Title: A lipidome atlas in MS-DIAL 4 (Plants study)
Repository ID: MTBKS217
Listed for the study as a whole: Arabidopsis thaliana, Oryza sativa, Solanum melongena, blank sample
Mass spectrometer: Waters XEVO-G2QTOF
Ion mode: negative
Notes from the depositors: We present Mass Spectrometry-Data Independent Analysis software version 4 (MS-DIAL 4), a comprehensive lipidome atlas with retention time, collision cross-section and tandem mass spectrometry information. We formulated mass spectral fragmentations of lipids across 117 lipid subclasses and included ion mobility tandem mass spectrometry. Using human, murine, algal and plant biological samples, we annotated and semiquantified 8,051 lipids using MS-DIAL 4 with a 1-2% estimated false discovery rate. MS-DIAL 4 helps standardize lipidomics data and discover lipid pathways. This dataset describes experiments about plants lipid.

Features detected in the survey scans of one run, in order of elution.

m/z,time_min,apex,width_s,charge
182.834,6.61,2.6e2,5,-
691.437,6.61,3.7e2,3,-
224.896,6.61,3.2e2,1,-
694.457,6.61,3.2e2,7,-
146.966,6.61,2.9e2,3,-
125.037,6.61,2.6e2,4,-
757.434,6.61,2.5e2,2,-
144.923,6.62,6.5e2,2,-
673.482,6.62,6.3e2,5,-
201.958,6.62,3.0e2,3,-
137.036,6.62,2.7e2,6,-
937.536,6.62,3.4e2,3,-
1067.765,6.62,3.3e2,3,-
1058.792,6.62,2.8e2,3,-
199.804,6.62,3.2e2,5,-
219.845,6.62,3.0e2,3,-
231.931,6.63,4.6e2,2,-
200.861,6.63,3.7e2,1,-
670.439,6.63,3.7e2,3,-
699.501,6.63,3.0e2,4,-
1131.701,6.63,3.0e2,2,-
698.471,6.64,3.6e2,2,-
870.621,6.64,4.0e2,11,-
1058.806,6.64,3.9e2,1,-
887.683,6.64,3.0e2,2,-
130.042,6.64,2.7e2,2,-
1061.758,6.65,6.5e2,1,1
691.438,6.65,2.8e2,4,-
1076.763,6.65,4.1e2,4,-
196.885,6.65,4.1e2,2,-
466.466,6.65,3.9e2,2,-
613.526,6.65,3.8e2,3,-
669.437,6.65,6.4e2,2,-
1049.753,6.65,6.1e2,3,-
732.647,6.65,5.0e2,4,-
110.036,6.65,3.8e2,2,-
856.649,6.65,3.7e2,4,-
938.540,6.65,3.6e2,1,-
124.052,6.66,5.2e2,3,-
697.481,6.66,5.0e2,2,-
197.811,6.66,3.6e2,2,-
243.952,6.66,3.3e2,2,-
219.848,6.66,2.7e2,1,-
1061.786,6.66,6.5e2,4,-
763.601,6.66,5.7e2,4,-
231.932,6.66,4.4e2,2,-
142.879,6.67,3.3e2,2,-
758.679,6.67,4.5e2,1,-
1050.744,6.67,4.1e2,3,-
694.455,6.67,3.4e2,4,-
982.756,6.68,3.1e2,4,-
1020.777,6.68,5.5e2,2,1
146.923,6.68,2.9e2,2,-
110.040,6.68,2.6e2,1,-
148.052,6.68,3.9e2,4,-
699.490,6.68,3.4e2,2,-
877.660,6.69,4.6e2,2,-
123.056,6.69,2.9e2,3,-
127.051,6.69,2.5e2,2,-
1057.789,6.69,6.2e2,4,-
1077.763,6.70,4.4e2,1,-
878.670,6.70,4.9e2,3,1
870.612,6.70,4.3e2,3,-
102.933,6.70,3.1e2,5,-
779.590,6.70,2.5e2,3,-
1444.920,6.70,6.4e2,4,-
938.540,6.70,3.3e2,5,-
670.453,6.71,5.6e2,7,-
1061.799,6.71,5.4e2,3,-
1020.772,6.71,4.8e2,2,-
731.648,6.71,3.9e2,1,-
187.940,6.71,3.5e2,5,-
1049.729,6.71,3.3e2,1,-
159.977,6.71,6.2e2,2,-
981.758,6.71,4.8e2,4,-
115.921,6.71,2.8e2,3,-
485.286,6.71,2.6e2,1,-
137.008,6.72,4.4e2,1,-
937.522,6.72,3.9e2,5,-
137.035,6.72,2.8e2,2,-
142.881,6.72,4.8e2,1,-
889.709,6.73,4.6e2,2,-
870.634,6.73,3.1e2,4,-
1005.769,6.73,2.7e2,4,-
877.668,6.73,6.6e2,3,-
1086.793,6.73,3.8e2,4,-
1076.758,6.73,3.0e2,2,-
732.449,6.73,2.8e2,3,-
937.537,6.73,4.6e2,3,-
672.470,6.74,4.7e2,7,-
156.981,6.74,3.6e2,5,-
150.068,6.74,3.3e2,2,-
124.051,6.75,4.8e2,6,-
1087.788,6.75,3.3e2,2,-
1005.749,6.75,2.8e2,2,-
187.943,6.76,4.0e2,3,-
138.033,6.76,3.0e2,1,-
1127.751,6.76,2.5e2,3,-
101.935,6.76,5.7e2,2,-
125.036,6.76,2.7e2,4,-
